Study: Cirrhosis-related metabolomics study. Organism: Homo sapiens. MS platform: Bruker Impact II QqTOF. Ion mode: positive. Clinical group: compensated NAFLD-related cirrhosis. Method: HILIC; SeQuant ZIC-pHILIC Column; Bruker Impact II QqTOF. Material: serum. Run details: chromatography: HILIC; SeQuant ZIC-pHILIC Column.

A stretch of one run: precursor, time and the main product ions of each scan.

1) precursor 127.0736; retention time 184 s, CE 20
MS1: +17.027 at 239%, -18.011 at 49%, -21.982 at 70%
69.034|1.00

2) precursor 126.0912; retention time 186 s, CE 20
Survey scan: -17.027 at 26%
126.092|1.00

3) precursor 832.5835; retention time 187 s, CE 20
87.081|0.49 / 89.060|0.79 / 101.095|0.38 / 103.076|0.83 / 117.091|0.35 / 133.086|1.00 / 147.102|0.83 / 161.115|0.33
177.110|0.41 / 191.128|0.55 / 333.143|0.64 / 575.507|0.38

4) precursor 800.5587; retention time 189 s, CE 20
87.080|0.35 / 89.060|1.00 / 101.060|0.22 / 101.095|0.24 / 103.075|0.89 / 115.113|0.22 / 117.090|0.24 / 133.086|0.81
145.124|0.25 / 147.101|0.82 / 159.138|0.31 / 177.112|0.36 / 191.127|0.39 / 301.119|0.37

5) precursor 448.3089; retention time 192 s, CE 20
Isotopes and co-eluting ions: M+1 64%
123.079|0.22 / 133.086|0.20 / 171.101|0.27 / 227.127|0.30 / 229.144|0.87 / 230.147|0.21 / 257.175|0.49 / 309.258|0.49
337.257|0.20 / 355.264|0.36 / 397.221|0.28 / 411.238|0.54 / 415.230|0.53 / 416.317|0.28 / 429.238|0.20 / 448.307|1.00

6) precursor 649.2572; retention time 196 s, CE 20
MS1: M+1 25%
89.060|1.00 / 133.085|0.67 / 147.101|0.33 / 299.139|0.78 / 649.254|0.48

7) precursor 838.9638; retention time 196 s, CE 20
87.044|0.28 / 89.060|1.00 / 103.075|0.61 / 133.085|0.54 / 145.121|0.27 / 147.100|0.30 / 177.112|0.27 / 191.127|0.30
448.303|0.31 / 577.516|0.50

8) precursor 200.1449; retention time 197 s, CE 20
95.086|0.85 / 123.080|1.00

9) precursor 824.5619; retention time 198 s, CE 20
89.060|1.00 / 101.060|0.28 / 103.076|0.63 / 115.112|0.31 / 133.086|0.68 / 147.101|0.69 / 191.127|0.29 / 205.143|0.29
549.490|0.37 / 822.567|0.32

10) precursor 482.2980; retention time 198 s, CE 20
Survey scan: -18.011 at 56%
429.299|0.38 / 464.285|1.00

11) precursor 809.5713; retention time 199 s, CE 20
87.081|0.21 / 89.060|1.00 / 101.097|0.30 / 103.075|0.77 / 133.086|0.66 / 147.101|0.35 / 159.138|0.25 / 177.110|0.29
191.127|0.50

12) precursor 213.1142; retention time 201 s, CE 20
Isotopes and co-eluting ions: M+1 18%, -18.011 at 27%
89.060|0.95 / 177.090|1.00 / 195.121|0.52
